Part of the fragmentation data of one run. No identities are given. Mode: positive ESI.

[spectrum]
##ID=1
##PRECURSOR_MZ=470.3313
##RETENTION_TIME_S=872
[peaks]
355.2616 ... 999
373.2743 ... 624
107.0889 ... 461
95.0811 ... 331
454.0956 ... 304
356.2749 ... 288
123.1116 ... 261
414.2969 ... 216
131.0839 ... 211
129.0666 ... 196
415.2890 ... 180
109.0629 ... 162
146.0594 ... 158
468.2288 ... 158
147.1133 ... 155
91.0457 ... 153
335.0892 ... 149
97.0532 ... 148
431.2748 ... 148
132.0530 ... 140
317.0692 ... 140
265.1143 ... 135

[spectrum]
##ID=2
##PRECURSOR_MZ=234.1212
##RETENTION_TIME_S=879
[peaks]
132.0435 ... 999
150.0550 ... 254
105.0326 ... 213
104.0469 ... 139
133.0468 ... 96
106.0593 ... 49

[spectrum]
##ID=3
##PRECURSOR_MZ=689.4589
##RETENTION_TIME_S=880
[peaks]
689.4556 ... 999
607.3928 ... 235
558.3664 ... 155
411.2944 ... 106
608.4008 ... 86
445.2888 ... 80
120.0787 ... 69
559.3669 ... 66
392.2516 ... 64
298.2096 ... 64
530.3683 ... 43
589.3851 ... 33
609.3963 ... 32
279.1702 ... 31
383.3006 ... 31
374.2335 ... 28
412.2934 ... 27
335.2378 ... 22
261.1512 ... 19
571.3609 ... 18
332.1908 ... 18
299.2139 ... 17

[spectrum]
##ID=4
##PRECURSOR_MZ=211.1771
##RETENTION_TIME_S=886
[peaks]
91.0470 ... 999
105.0702 ... 995
115.0509 ... 923
95.0800 ... 667
107.0727 ... 448
109.1005 ... 419
97.0637 ... 408
93.0654 ... 406
130.0373 ... 401
123.1175 ... 350
140.0459 ... 350
119.0859 ... 303
94.0726 ... 230
175.1462 ... 230
111.0891 ... 223
121.0890 ... 219
92.0526 ... 205
108.0906 ... 187
98.0566 ... 174
113.0621 ... 123
99.0339 ... 118
96.0859 ... 107

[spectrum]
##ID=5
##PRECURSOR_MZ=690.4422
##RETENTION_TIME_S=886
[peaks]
609.4053 ... 999
610.4084 ... 443
591.3997 ... 108
592.3995 ... 76
339.0963 ... 70
120.0496 ... 69
337.2516 ... 69
102.0899 ... 68
559.3533 ... 67
574.3973 ... 61
558.3652 ... 58
611.4110 ... 58
319.2430 ... 54
411.2946 ... 50
393.1000 ... 48
354.1153 ... 41
335.2415 ... 41
455.3596 ... 39
538.3854 ... 38
334.1924 ... 36
351.1057 ... 35
373.2082 ... 35

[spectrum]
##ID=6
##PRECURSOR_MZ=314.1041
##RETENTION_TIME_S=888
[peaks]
105.0307 ... 999
120.0407 ... 419
148.0443 ... 366
132.0445 ... 149
130.0324 ... 140
104.0437 ... 137
92.0435 ... 112
268.0962 ... 102
194.0509 ... 68
103.0536 ... 60
121.0308 ... 56
149.0424 ... 55
176.0332 ... 54
106.0601 ... 51
119.0868 ... 48
107.0463 ... 47
297.2062 ... 47
146.0279 ... 38
297.0745 ... 38
135.0666 ... 36
296.9828 ... 32
269.0990 ... 30

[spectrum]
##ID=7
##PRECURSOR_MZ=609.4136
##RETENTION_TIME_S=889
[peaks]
555.3804 ... 999
573.3796 ... 941
591.4036 ... 823
574.4004 ... 582
102.0854 ... 543
556.3873 ... 396
592.4005 ... 370
269.0785 ... 330
395.1964 ... 281
396.1990 ... 208
120.0483 ... 182
538.3591 ... 182
317.0780 ... 176
365.1093 ... 171
384.1681 ... 162
383.1535 ... 147
387.1433 ... 140
455.3703 ... 140
119.1208 ... 138
594.2708 ... 138
296.1266 ... 131
575.3781 ... 122

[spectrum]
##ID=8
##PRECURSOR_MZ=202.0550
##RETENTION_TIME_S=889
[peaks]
102.0435 ... 999
130.0630 ... 808
103.0474 ... 443
145.1029 ... 417
186.1021 ... 365
136.0937 ... 339
107.0522 ... 330
91.0527 ... 295
105.0573 ... 226
163.1367 ... 209
177.9441 ... 113
104.8860 ... 70
115.0462 ... 70

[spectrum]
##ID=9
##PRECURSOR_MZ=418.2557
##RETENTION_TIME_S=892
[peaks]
120.0424 ... 999
383.2406 ... 385
400.2502 ... 339
99.0734 ... 275
92.0506 ... 261
367.2222 ... 229
382.2291 ... 222
287.1994 ... 211
302.1515 ... 211
103.0548 ... 192
147.1138 ... 192
364.2375 ... 192
273.1061 ... 188
402.2068 ... 179
107.0852 ... 176
372.0471 ... 170
293.1589 ... 163
339.1053 ... 160
399.1190 ... 158
118.0611 ... 154
177.0625 ... 151
401.2555 ... 151

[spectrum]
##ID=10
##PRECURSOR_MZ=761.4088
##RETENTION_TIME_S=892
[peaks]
109.1003 ... 999
729.3712 ... 652
365.1085 ... 498
731.3813 ... 266
319.1033 ... 260
95.0827 ... 236
373.2748 ... 183
279.0712 ... 181
355.2560 ... 172
366.1208 ... 160
390.3181 ... 155
730.3759 ... 143
743.3592 ... 134
315.1042 ... 120
732.3768 ... 120
445.2669 ... 116
356.2635 ... 113
711.3796 ... 112
110.1011 ... 111
381.3385 ... 102
512.2286 ... 102
160.0647 ... 100

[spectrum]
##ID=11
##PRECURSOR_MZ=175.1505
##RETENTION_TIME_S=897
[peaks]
105.0636 ... 999
103.0508 ... 627
115.0551 ... 336
93.0685 ... 333
133.0954 ... 320
119.0818 ... 284
91.0499 ... 217
107.0978 ... 171
134.0980 ... 171
118.0713 ... 162
120.1219 ... 145
95.0793 ... 123
130.0653 ... 123
156.0409 ... 116
104.0629 ... 110
145.1036 ... 107
129.0450 ... 97
117.1221 ... 49

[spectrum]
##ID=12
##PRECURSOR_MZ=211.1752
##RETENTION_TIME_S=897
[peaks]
95.0822 ... 999
109.0998 ... 769
105.0676 ... 503
119.0858 ... 365
91.0498 ... 353
107.0840 ... 292
115.0516 ... 253
133.0993 ... 242
93.0660 ... 184
96.0848 ... 148
103.0500 ... 120
117.0645 ... 103
101.0564 ... 94
97.0595 ... 83
137.0943 ... 81
140.0484 ... 70
123.0916 ... 55
106.0671 ... 53
92.0534 ... 50
111.0860 ... 50
104.0536 ... 49
121.0754 ... 49

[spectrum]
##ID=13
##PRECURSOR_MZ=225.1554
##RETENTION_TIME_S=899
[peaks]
105.0677 ... 999
107.0767 ... 969
91.0492 ... 663
95.0763 ... 337
103.0518 ... 297
119.0828 ... 267
109.0897 ... 259
97.0593 ... 215
133.0678 ... 200
111.0698 ... 183
93.0668 ... 148
115.0511 ... 144
117.0677 ... 135
121.0896 ... 114
161.1308 ... 113
106.0708 ... 89
96.0825 ... 87
135.0821 ... 82
92.0545 ... 75
108.0790 ... 74
147.1124 ... 62
104.0518 ... 49

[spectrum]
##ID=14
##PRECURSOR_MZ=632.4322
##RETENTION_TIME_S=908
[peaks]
551.4037 ... 999
552.4064 ... 373
407.2768 ... 332
389.2684 ... 301
515.3831 ... 190
533.3943 ... 178
353.2457 ... 175
497.3709 ... 105
390.2694 ... 80
102.0899 ... 72
371.2535 ... 72
534.4030 ... 70
107.0815 ... 66
553.4111 ... 65
516.3818 ... 62
337.2500 ... 61
408.2796 ... 50
119.0909 ... 47
109.0974 ... 45
372.2541 ... 45
105.0669 ... 43
498.3730 ... 40

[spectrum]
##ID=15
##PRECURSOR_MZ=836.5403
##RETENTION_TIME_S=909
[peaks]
429.2601 ... 999
430.2646 ... 937
431.2600 ... 544
471.2789 ... 358
407.2848 ... 227
470.2861 ... 196
432.2486 ... 164
472.2989 ... 147
353.2440 ... 134
432.1230 ... 73
433.1415 ... 71
433.2708 ... 62
371.2522 ... 60
390.2580 ... 55
296.0836 ... 54
260.0995 ... 51
307.2398 ... 50
442.2048 ... 44
416.2347 ... 40
430.4195 ... 40
447.2733 ... 40
414.2990 ... 39

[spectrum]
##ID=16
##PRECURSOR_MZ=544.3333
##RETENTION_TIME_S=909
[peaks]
389.2667 ... 999
353.2462 ... 757
120.0434 ... 736
407.2754 ... 601
371.2578 ... 503
390.2711 ... 221
408.2783 ... 154
354.2496 ... 146
335.2307 ... 122
372.2572 ... 98
138.0533 ... 88
121.0463 ... 86
355.2558 ... 74
307.2364 ... 64
325.2469 ... 49
409.2772 ... 45
373.2611 ... 38
131.0837 ... 37
308.2449 ... 35
391.2831 ... 33

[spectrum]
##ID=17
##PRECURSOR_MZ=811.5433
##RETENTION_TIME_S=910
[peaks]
407.2789 ... 999
353.2463 ... 386
389.2680 ... 330
408.2812 ... 282
371.2576 ... 177
307.2407 ... 132
354.2486 ... 110
335.2359 ... 104
390.2691 ... 84
372.2602 ... 47

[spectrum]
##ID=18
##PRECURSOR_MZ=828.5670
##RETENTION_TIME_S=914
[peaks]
407.2777 ... 999
353.2462 ... 531
424.3028 ... 476
422.2888 ... 291
408.2812 ... 282
371.2561 ... 241
423.2902 ... 216
389.2662 ... 205
425.3064 ... 151
354.2477 ... 144
335.2328 ... 122
369.2393 ... 122
307.2404 ... 92
370.2451 ... 72
813.5434 ... 71
372.2562 ... 62
351.2329 ... 51
427.2450 ... 49
390.2709 ... 41
387.2522 ... 38
409.2872 ... 37
336.2397 ... 35

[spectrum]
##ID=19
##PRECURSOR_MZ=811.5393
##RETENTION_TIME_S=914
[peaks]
407.2779 ... 999
353.2458 ... 447
408.2806 ... 395
389.2653 ... 359
371.2568 ... 222
354.2475 ... 132
335.2323 ... 122
307.2437 ... 114
390.2690 ... 99
372.2596 ... 94
405.2563 ... 60
406.2498 ... 55
765.3892 ... 46
308.2394 ... 40
409.2827 ... 39
747.3807 ... 38
763.3818 ... 35
336.2386 ... 35
388.2478 ... 35
373.2746 ... 34

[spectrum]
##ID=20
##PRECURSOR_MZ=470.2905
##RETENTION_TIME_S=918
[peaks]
109.0984 ... 999
281.0900 ... 668
105.0660 ... 576
95.0826 ... 349
107.0820 ... 345
429.2585 ... 292
263.0802 ... 257
96.0847 ... 217
93.0676 ... 200
121.0962 ... 194
430.2684 ... 184
452.2833 ... 182
123.0799 ... 172
282.0860 ... 166
274.1591 ... 161
103.0545 ... 148
130.0690 ... 142
334.1049 ... 136
91.0564 ... 132
348.1740 ... 130
436.1754 ... 127
267.0086 ... 126

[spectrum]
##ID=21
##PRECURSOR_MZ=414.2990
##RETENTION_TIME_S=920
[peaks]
412.3166 ... 999
339.2719 ... 537
105.0624 ... 478
321.2561 ... 406
382.0750 ... 229
343.2214 ... 223
397.3172 ... 215
119.0860 ... 199
121.0486 ... 181
320.1760 ... 165
278.1776 ... 157
369.1561 ... 154
132.0553 ... 152
309.0955 ... 152
293.1768 ... 149
306.2145 ... 146
315.1322 ... 144
320.2426 ... 144
377.3959 ... 144
131.0850 ... 141
138.0483 ... 141
351.1875 ... 135

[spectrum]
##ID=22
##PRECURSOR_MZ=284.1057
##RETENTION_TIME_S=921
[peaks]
140.0468 ... 999
141.0501 ... 491
167.0678 ... 322
238.0944 ... 230
107.0586 ... 218
105.0661 ... 198
113.0361 ... 126
114.0351 ... 117
269.1024 ... 112
130.0634 ... 99
239.0911 ... 99
110.0510 ... 97
95.0842 ... 94
265.1344 ... 91
115.0371 ... 87
185.0753 ... 87
139.9510 ... 86
127.1061 ... 81
128.1003 ... 81
119.0802 ... 70
264.0569 ... 70
154.0506 ... 69

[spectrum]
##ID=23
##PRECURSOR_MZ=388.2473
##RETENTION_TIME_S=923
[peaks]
109.0990 ... 999
353.2445 ... 671
351.2232 ... 600
105.0684 ... 500
369.2480 ... 467
371.2500 ... 385
119.0816 ... 270
335.2373 ... 244
354.2453 ... 233
126.0851 ... 226
95.0767 ... 185
334.2239 ... 177
107.0838 ... 147
108.0755 ... 140
103.0531 ... 138
352.2357 ... 138
370.2433 ... 133
293.1582 ... 131
333.2255 ... 101
129.0678 ... 95
271.1702 ... 93
120.0520 ... 90

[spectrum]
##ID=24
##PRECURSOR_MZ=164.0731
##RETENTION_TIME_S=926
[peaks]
105.0664 ... 999
103.0503 ... 405
122.0935 ... 123
94.0529 ... 110
107.0434 ... 101
65.0440 ... 98
117.0825 ... 95
116.0022 ... 40

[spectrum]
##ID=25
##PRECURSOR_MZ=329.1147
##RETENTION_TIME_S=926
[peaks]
146.0596 ... 999
105.0343 ... 255
118.0637 ... 250
283.1043 ... 142
104.0503 ... 119
91.0477 ... 94
164.0720 ... 64
120.0412 ... 49
128.0506 ... 45
265.0950 ... 43
284.1116 ... 41
147.0603 ... 36
117.0475 ... 32

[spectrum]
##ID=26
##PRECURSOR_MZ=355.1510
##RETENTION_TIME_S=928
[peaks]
271.0913 ... 999
91.0508 ... 905
117.0692 ... 338
297.0854 ... 338
335.2353 ... 306
160.0704 ... 268
339.2175 ... 255
353.2396 ... 251
194.0694 ... 239
317.0851 ... 219
105.0666 ... 206
120.0467 ... 200
335.1078 ... 200
338.2560 ... 174
319.2262 ... 171
298.1300 ... 158
102.0405 ... 155
269.0938 ... 155
272.1609 ... 155
353.1628 ... 151
273.9403 ... 145
277.1700 ... 145

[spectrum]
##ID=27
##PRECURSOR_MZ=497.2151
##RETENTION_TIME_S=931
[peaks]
136.0378 ... 999
283.0891 ... 863
265.0810 ... 829
127.0751 ... 519
108.0416 ... 295
102.0523 ... 195
113.0606 ... 147
109.0623 ... 134
284.0955 ... 114
126.0530 ... 92
164.0373 ... 90
137.0388 ... 78
266.0864 ... 73
120.0658 ... 55
154.0554 ... 49
479.1934 ... 42

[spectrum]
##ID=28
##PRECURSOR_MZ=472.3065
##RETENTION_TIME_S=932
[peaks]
109.1009 ... 999
95.0818 ... 588
105.0651 ... 515
107.0765 ... 259
119.0885 ... 229
384.2850 ... 225
110.1025 ... 220
120.0476 ... 204
133.0992 ... 179
454.2997 ... 163
123.0810 ... 155
122.0690 ... 146
470.2632 ... 138
341.2623 ... 132
91.0487 ... 127
333.0853 ... 127
315.1208 ... 116
245.1566 ... 108
103.0496 ... 105
455.2917 ... 101
436.2747 ... 93
453.1692 ... 93

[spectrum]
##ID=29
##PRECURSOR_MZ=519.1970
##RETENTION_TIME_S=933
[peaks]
519.1903 ... 999
305.0752 ... 414
356.1664 ... 271
290.1103 ... 62
484.3458 ... 61
335.2322 ... 57
517.3245 ... 57
119.0477 ... 55
306.0955 ... 55
277.0793 ... 53
466.3224 ... 53
467.3332 ... 52
312.1128 ... 51
270.0721 ... 49
288.0916 ... 49
361.1104 ... 49
491.2108 ... 48
386.3076 ... 47
504.3325 ... 45
385.2947 ... 43
331.2199 ... 40
500.1708 ... 36

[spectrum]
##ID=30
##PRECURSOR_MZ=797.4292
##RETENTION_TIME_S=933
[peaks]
766.4045 ... 999
747.3782 ... 851
765.4002 ... 582
715.3973 ... 462
748.3893 ... 459
767.4056 ... 340
729.3907 ... 258
471.2128 ... 232
519.2042 ... 213
470.2326 ... 203
626.2809 ... 203
452.2121 ... 198
625.2839 ... 194
308.1239 ... 157
643.2783 ... 157
730.3990 ... 155
469.2216 ... 149
745.3666 ... 128
768.3885 ... 127
326.1419 ... 116
453.2166 ... 116
448.3112 ... 112

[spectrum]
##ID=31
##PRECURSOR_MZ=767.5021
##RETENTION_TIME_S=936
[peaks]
767.4985 ... 999
551.3997 ... 484
550.3873 ... 461
271.2071 ... 124
533.3824 ... 107
532.3800 ... 105
158.0593 ... 100
109.0960 ... 89
126.0895 ... 87
481.3442 ... 82
713.3792 ... 78
121.0941 ... 75
552.4065 ... 75
609.2709 ... 69
323.2083 ... 69
714.4022 ... 67
313.2048 ... 62
609.4043 ... 61
548.3911 ... 59
764.5168 ... 58
715.3940 ... 55
591.3854 ... 54

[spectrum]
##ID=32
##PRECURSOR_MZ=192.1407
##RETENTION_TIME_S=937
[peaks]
119.0457 ... 999
91.0480 ... 277
120.0506 ... 260
92.0552 ... 128
131.0731 ... 59
104.0450 ... 50
121.0555 ... 50
118.0693 ... 49
148.0361 ... 39

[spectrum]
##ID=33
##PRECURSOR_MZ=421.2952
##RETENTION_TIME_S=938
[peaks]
369.2425 ... 999
353.2448 ... 654
389.2691 ... 620
371.2531 ... 526
385.2839 ... 364
351.2285 ... 327
387.2504 ... 284
105.0644 ... 232
407.2666 ... 197
370.2501 ... 185
119.0763 ... 180
120.0448 ... 158
405.2020 ... 149
343.2537 ... 146
284.1063 ... 139
388.2395 ... 139
335.2411 ... 134
307.2179 ... 118
133.1065 ... 105
404.2223 ... 105
357.2751 ... 104
341.2546 ... 103

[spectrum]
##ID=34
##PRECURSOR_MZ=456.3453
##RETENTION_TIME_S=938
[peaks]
385.3019 ... 999
389.2665 ... 855
421.2964 ... 666
353.2448 ... 420
403.3193 ... 393
357.2775 ... 357
105.0693 ... 291
390.2725 ... 231
386.3057 ... 224
422.3040 ... 202
371.2537 ... 201
404.3095 ... 158
367.2917 ... 150
375.2879 ... 123
107.0902 ... 114
119.0905 ... 101
325.2606 ... 91
358.2900 ... 87
109.0651 ... 84
95.0782 ... 82
161.1276 ... 82
384.2939 ... 81

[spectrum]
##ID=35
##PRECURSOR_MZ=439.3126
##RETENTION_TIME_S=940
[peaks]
300.0895 ... 999
120.0417 ... 805
421.2234 ... 787
371.2599 ... 743
389.2547 ... 743
353.2368 ... 731
358.2798 ... 606
282.0690 ... 593
385.2861 ... 568
369.2653 ... 524
403.2434 ... 500
387.2374 ... 456
195.1110 ... 437
375.1404 ... 431
283.0822 ... 412
107.0744 ... 406
437.1400 ... 393
407.2383 ... 387
133.0965 ... 368
391.1626 ... 368
384.2297 ... 362
124.0820 ... 350

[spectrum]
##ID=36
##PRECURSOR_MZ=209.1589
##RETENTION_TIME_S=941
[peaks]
115.0539 ... 999
107.0823 ... 371
109.0881 ... 324
91.0477 ... 225
105.0661 ... 225
97.0625 ... 223
95.0815 ... 202
119.0853 ... 198
98.0492 ... 144
92.0475 ... 120
102.0450 ... 104
123.0732 ... 84
95.0272 ... 74
110.0654 ... 74
121.1021 ... 74
89.0306 ... 73
94.0319 ... 73
130.0712 ... 70
141.0943 ... 68
131.0787 ... 66
129.0530 ... 63
104.0679 ... 60

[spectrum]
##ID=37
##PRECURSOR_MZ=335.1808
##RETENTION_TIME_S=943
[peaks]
319.0656 ... 999
299.2331 ... 821
110.0610 ... 691
287.1252 ... 513
281.2138 ... 445
315.1928 ... 424
333.1943 ... 383
282.1285 ... 363
107.0725 ... 356
292.1390 ... 349
124.0671 ... 335
119.0946 ... 315
301.0451 ... 315
123.0872 ... 308
95.0884 ... 301
287.9435 ... 301
292.2636 ... 301
118.0642 ... 294
316.2039 ... 294
263.2161 ... 287
301.2010 ... 287
91.0505 ... 280

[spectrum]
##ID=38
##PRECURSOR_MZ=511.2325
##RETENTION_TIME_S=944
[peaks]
279.0980 ... 999
136.0399 ... 673
297.1061 ... 426
127.0735 ... 288
113.0566 ... 153
280.1016 ... 143
109.0603 ... 132
178.0572 ... 79
137.0424 ... 75
102.0498 ... 69
298.0941 ... 69
108.0462 ... 67
120.0441 ... 54
261.0698 ... 51
423.1611 ... 46
334.1891 ... 46
132.0435 ... 41
493.2351 ... 40
160.0397 ... 35
316.2015 ... 34
467.2054 ... 33
287.0960 ... 32

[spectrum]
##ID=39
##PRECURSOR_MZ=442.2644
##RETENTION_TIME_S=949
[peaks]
120.0450 ... 999
398.3078 ... 699
105.0647 ... 341
271.1663 ... 316
91.0484 ... 295
131.0871 ... 238
99.0759 ... 221
107.0773 ... 204
94.0590 ... 179
407.2527 ... 179
406.2374 ... 161
106.0647 ... 149
440.2317 ... 114
399.3083 ... 111
121.0596 ... 105
386.2298 ... 105
424.2932 ... 105
116.0732 ... 99
423.1576 ... 99
294.0923 ... 97
423.2861 ... 96
425.2617 ... 89

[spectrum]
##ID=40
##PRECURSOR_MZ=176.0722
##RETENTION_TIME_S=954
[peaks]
131.0816 ... 999
117.0571 ... 322
99.0559 ... 315
130.0594 ... 315
114.8396 ... 197
132.0787 ... 142
92.0911 ... 134
91.0491 ... 47
114.9405 ... 47

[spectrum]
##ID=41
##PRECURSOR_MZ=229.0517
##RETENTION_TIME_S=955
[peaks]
116.0452 ... 999
86.0049 ... 237
117.0534 ... 201
144.0443 ... 170
105.0688 ... 157
115.0477 ... 157
145.0377 ... 134
95.0808 ... 126
107.0825 ... 121
109.1003 ... 119
89.0343 ... 108
91.0456 ... 108
121.1092 ... 82
149.1270 ... 75
96.0924 ... 72
111.0795 ... 71
128.0568 ... 66
143.0738 ... 64
116.9164 ... 63
131.0957 ... 63
123.1394 ... 55
111.9800 ... 53

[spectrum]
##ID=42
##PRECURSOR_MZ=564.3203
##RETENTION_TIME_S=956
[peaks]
410.1772 ... 999
511.3846 ... 851
529.4048 ... 641
512.3902 ... 437
547.4041 ... 400
91.0540 ... 233
293.2293 ... 228
131.0861 ... 212
374.1299 ... 204
427.2002 ... 191
496.2638 ... 191
530.3938 ... 183
380.1066 ... 178
409.4277 ... 172
392.1991 ... 164
509.3964 ... 162
353.2310 ... 156
434.2861 ... 156
323.1676 ... 154
371.0837 ... 151
382.2047 ... 151
428.1509 ... 148

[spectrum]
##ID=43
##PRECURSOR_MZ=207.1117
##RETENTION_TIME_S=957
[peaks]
91.0488 ... 999
123.1111 ... 776
95.0803 ... 592
123.0124 ... 377
118.0663 ... 369
99.0456 ... 353
103.0638 ... 353
117.0669 ... 353
121.0479 ... 307
92.0423 ... 300
109.0979 ... 292
104.0471 ... 284
129.0645 ... 207
140.0397 ... 200
143.9359 ... 108
120.0790 ... 85
104.9878 ... 77
94.9870 ... 69
97.9783 ... 61
144.9817 ... 38

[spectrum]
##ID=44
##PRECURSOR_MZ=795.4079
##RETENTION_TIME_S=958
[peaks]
747.3774 ... 999
748.3932 ... 418
764.3717 ... 366
779.3885 ... 323
745.3618 ... 284
763.3869 ... 271
607.2551 ... 247
625.2784 ... 214
729.3625 ... 195
485.2276 ... 162
107.1008 ... 154
746.3679 ... 154
450.1894 ... 123
765.3695 ... 101
288.1010 ... 99
391.1983 ... 98
444.2616 ... 98
749.3898 ... 98
627.3008 ... 94
469.2316 ... 91
482.2374 ... 91
539.3726 ... 91

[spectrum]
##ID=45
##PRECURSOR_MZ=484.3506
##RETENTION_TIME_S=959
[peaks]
431.3095 ... 999
413.2906 ... 788
371.2459 ... 686
353.2413 ... 605
467.3133 ... 585
422.3015 ... 569
403.2865 ... 455
421.3141 ... 455
311.2136 ... 394
449.2975 ... 378
315.1374 ... 357
468.3336 ... 353
447.3293 ... 345
289.1144 ... 341
313.2295 ... 337
117.0819 ... 321
121.0587 ... 321
439.3139 ... 317
336.1171 ... 313
91.0471 ... 305
389.2744 ... 305
271.0827 ... 296

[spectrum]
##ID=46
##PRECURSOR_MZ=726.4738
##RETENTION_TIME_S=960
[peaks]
551.4009 ... 999
550.3985 ... 602
552.4054 ... 296
726.4789 ... 224
374.0836 ... 186
343.2933 ... 177
515.3737 ... 154
533.4096 ... 145
549.3794 ... 134
497.3653 ... 122
120.0417 ... 76
553.4210 ... 75
335.2197 ... 73
711.3939 ... 66
481.3385 ... 64
467.3161 ... 62
485.3281 ... 60
396.3213 ... 57
712.4251 ... 52
378.2091 ... 51
289.0892 ... 50
312.1399 ... 48

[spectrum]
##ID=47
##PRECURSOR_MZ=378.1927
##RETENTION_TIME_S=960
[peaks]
332.1871 ... 999
330.1281 ... 781
376.1315 ... 508
104.0475 ... 312
120.0429 ... 243
331.1234 ... 225
334.1778 ... 141
312.1122 ... 131
289.0850 ... 126
333.1773 ... 125
95.0554 ... 123
148.0437 ... 123
130.0477 ... 104
305.2149 ... 96
252.1821 ... 86
118.0293 ... 85
121.0422 ... 82
150.0537 ... 82
131.0725 ... 80
159.0574 ... 77
159.1361 ... 77
292.0775 ... 75

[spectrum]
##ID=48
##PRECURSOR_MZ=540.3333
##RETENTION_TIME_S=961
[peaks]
109.0973 ... 999
95.0809 ... 618
134.0599 ... 532
522.2604 ... 526
355.2612 ... 483
108.0574 ... 457
133.0968 ... 446
105.0710 ... 435
403.1091 ... 414
381.1829 ... 408
316.1810 ... 398
407.1714 ... 398
405.1372 ... 392
505.3030 ... 376
488.3515 ... 370
525.2998 ... 360
332.1122 ... 333
427.1522 ... 333
107.0836 ... 311
333.0747 ... 311
287.0758 ... 306
295.0707 ... 301

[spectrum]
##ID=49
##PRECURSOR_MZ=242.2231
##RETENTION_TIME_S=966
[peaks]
107.0484 ... 999
105.0673 ... 365
95.0810 ... 216
103.0510 ... 135
101.0177 ... 130
113.0926 ... 87
109.0929 ... 81
93.0649 ... 65
108.0561 ... 65
133.0621 ... 59
119.0809 ... 57
179.1446 ... 51
135.1063 ... 48
125.0972 ... 44
91.0496 ... 41
122.0952 ... 33
121.0667 ... 32

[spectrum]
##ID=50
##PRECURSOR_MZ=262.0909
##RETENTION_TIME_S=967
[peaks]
126.0361 ... 999
262.0898 ... 714
99.0194 ... 195
113.0257 ... 124
97.0078 ... 72
112.0175 ... 37

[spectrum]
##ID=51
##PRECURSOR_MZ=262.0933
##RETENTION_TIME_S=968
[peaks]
126.0347 ... 999
99.0230 ... 304
127.0395 ... 117
97.0063 ... 63
128.0346 ... 49
113.0277 ... 40
112.0226 ... 39
98.0010 ... 36
103.0494 ... 31

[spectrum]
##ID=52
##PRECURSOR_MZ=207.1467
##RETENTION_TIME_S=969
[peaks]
103.0504 ... 999
115.0540 ... 856
105.0657 ... 803
93.0624 ... 490
104.0478 ... 464
106.0714 ... 428
97.1043 ... 410
94.0287 ... 392
107.0840 ... 392
124.9981 ... 392
144.0851 ... 357
122.0671 ... 339
130.0681 ... 330
131.0771 ... 330
96.9925 ... 285
118.0686 ... 285
133.0871 ... 259
145.1043 ... 259
129.0374 ... 241
91.0542 ... 214
115.1353 ... 80
110.1293 ... 45

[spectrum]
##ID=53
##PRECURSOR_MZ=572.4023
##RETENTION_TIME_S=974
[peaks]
572.3956 ... 999
323.1966 ... 336
105.0661 ... 282
283.1843 ... 268
146.0468 ... 196
411.1119 ... 194
439.2706 ... 192
557.3398 ... 187
537.1815 ... 183
300.0938 ... 153
362.1166 ... 151
283.0674 ... 149
460.2317 ... 144
147.0620 ... 140
553.2513 ... 140
360.0962 ... 138
342.2147 ... 135
374.0636 ... 135
399.2491 ... 135
314.1723 ... 131
322.0974 ... 126
335.1385 ... 126

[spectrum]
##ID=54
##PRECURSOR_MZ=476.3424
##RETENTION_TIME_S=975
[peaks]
355.2656 ... 999
309.2540 ... 592
104.0653 ... 471
458.3212 ... 441
265.0717 ... 357
373.2793 ... 353
411.1378 ... 346
105.0703 ... 338
337.2784 ... 311
301.1655 ... 289
442.2141 ... 285
296.1305 ... 243
292.1219 ... 239
427.1492 ... 239
131.0800 ... 213
188.0682 ... 213
308.0447 ... 213
416.1212 ... 209
449.1633 ... 201
132.0612 ... 194
460.2745 ... 190
120.0448 ... 186

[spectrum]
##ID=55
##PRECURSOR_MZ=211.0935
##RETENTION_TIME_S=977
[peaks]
115.0535 ... 999
140.0489 ... 266
116.0546 ... 129
169.0759 ... 111
141.0542 ... 77
168.0685 ... 56
142.0631 ... 55
139.0538 ... 52
113.0374 ... 46
211.0904 ... 45

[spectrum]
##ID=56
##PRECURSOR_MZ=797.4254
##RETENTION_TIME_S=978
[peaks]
748.3846 ... 999
747.3810 ... 889
780.4150 ... 769
779.4063 ... 581
749.3961 ... 519
781.4125 ... 369
750.4075 ... 175
444.2658 ... 164
607.2607 ... 134
625.2814 ... 131
762.4186 ... 123
608.2695 ... 118
729.3784 ... 114
452.2036 ... 102
731.3804 ... 95
730.3778 ... 95
658.2920 ... 93
626.2792 ... 79
322.1552 ... 77
712.3562 ... 74
454.2210 ... 73
627.2962 ... 72

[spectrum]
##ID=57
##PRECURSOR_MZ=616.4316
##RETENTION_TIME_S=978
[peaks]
327.2010 ... 999
314.1697 ... 526
385.2236 ... 408
454.1146 ... 408
425.2812 ... 403
404.2014 ... 379
533.3767 ... 364
517.3989 ... 330
289.2442 ... 315
345.1624 ... 310
374.2312 ... 310
315.1787 ... 305
443.2873 ... 305
397.0965 ... 290
495.2536 ... 290
499.3730 ... 290
359.0824 ... 281
120.0429 ... 276
383.2341 ... 276
480.1296 ... 276
349.1467 ... 271
540.2899 ... 266

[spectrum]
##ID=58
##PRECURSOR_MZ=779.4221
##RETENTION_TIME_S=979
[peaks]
749.3888 ... 999
748.3920 ... 926
444.2917 ... 834
747.3912 ... 799
731.3874 ... 611
420.2860 ... 457
358.1954 ... 392
730.3865 ... 384
347.1741 ... 369
402.2508 ... 365
281.1239 ... 361
713.3828 ... 353
440.2365 ... 315
733.4377 ... 304
454.2375 ... 288
298.1487 ... 284
339.2647 ... 280
421.2919 ... 273
308.1211 ... 258
434.2068 ... 258
349.1754 ... 250
258.0035 ... 238

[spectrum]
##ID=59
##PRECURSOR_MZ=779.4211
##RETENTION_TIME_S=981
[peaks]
747.3958 ... 999
749.3837 ... 816
444.2715 ... 762
750.4123 ... 723
469.2311 ... 585
745.3905 ... 522
748.3840 ... 498
420.2706 ... 495
730.3762 ... 450
712.3491 ... 357
729.3602 ... 357
731.3695 ... 342
471.2729 ... 261
713.3773 ... 261
591.2758 ... 258
352.1679 ... 255
358.1858 ... 252
313.1484 ... 240
434.1897 ... 237
138.0126 ... 231
419.1064 ... 231
401.2853 ... 225

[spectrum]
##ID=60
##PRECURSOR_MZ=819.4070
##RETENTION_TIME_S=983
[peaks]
514.2764 ... 999
819.3978 ... 955
515.2819 ... 561
652.2924 ... 444
456.2699 ... 300
386.2317 ... 298
651.2961 ... 271
682.4252 ... 245
665.3886 ... 213
683.3797 ... 205
653.2734 ... 187
357.2881 ... 175
654.3160 ... 165
593.2730 ... 159
544.2864 ... 153
282.0614 ... 147
339.1859 ... 143
412.1599 ... 141
355.2463 ... 133
416.1339 ... 127
338.1073 ... 125
507.1927 ... 125

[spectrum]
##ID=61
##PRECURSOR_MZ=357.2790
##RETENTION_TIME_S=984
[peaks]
357.2793 ... 999
341.2321 ... 942
323.2237 ... 848
338.2687 ... 575
277.1938 ... 547
137.0424 ... 537
95.0852 ... 528
163.1499 ... 519
339.1003 ... 519
323.1277 ... 509
302.1973 ... 490
264.0902 ... 481
126.0935 ... 471
131.0892 ... 462
105.0544 ... 452
129.0560 ... 443
132.0431 ... 424
330.0644 ... 424
147.1104 ... 405
271.0800 ... 405
304.2324 ... 405
130.0740 ... 396

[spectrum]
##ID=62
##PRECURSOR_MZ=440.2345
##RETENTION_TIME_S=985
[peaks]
399.1726 ... 999
369.2689 ... 537
387.2782 ... 448
405.2649 ... 440
264.0862 ... 424
280.1485 ... 334
308.1321 ... 276
120.0396 ... 262
355.1076 ... 261
290.1020 ... 153
385.1641 ... 152
121.0960 ... 143
371.2596 ... 137
132.0471 ... 136
353.2440 ... 136
265.0947 ... 131
423.2622 ... 131
119.0807 ... 128
385.2649 ... 124
103.0595 ... 122
170.0634 ... 119
309.1328 ... 118

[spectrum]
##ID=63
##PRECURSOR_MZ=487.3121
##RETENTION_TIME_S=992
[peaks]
355.2621 ... 999
373.2717 ... 382
356.2638 ... 214
374.2788 ... 88
371.2580 ... 60
357.2673 ... 44
337.2457 ... 43
105.0686 ... 34

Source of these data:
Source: Streptomyces
Instrument: micrOTOF-Q II
Preparation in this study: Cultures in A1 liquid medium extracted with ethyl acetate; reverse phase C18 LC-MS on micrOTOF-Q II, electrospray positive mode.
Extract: ethyl acetate
Insecticidal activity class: A
Material: bacterial culture extract
Medium: A1 liquid medium
Method: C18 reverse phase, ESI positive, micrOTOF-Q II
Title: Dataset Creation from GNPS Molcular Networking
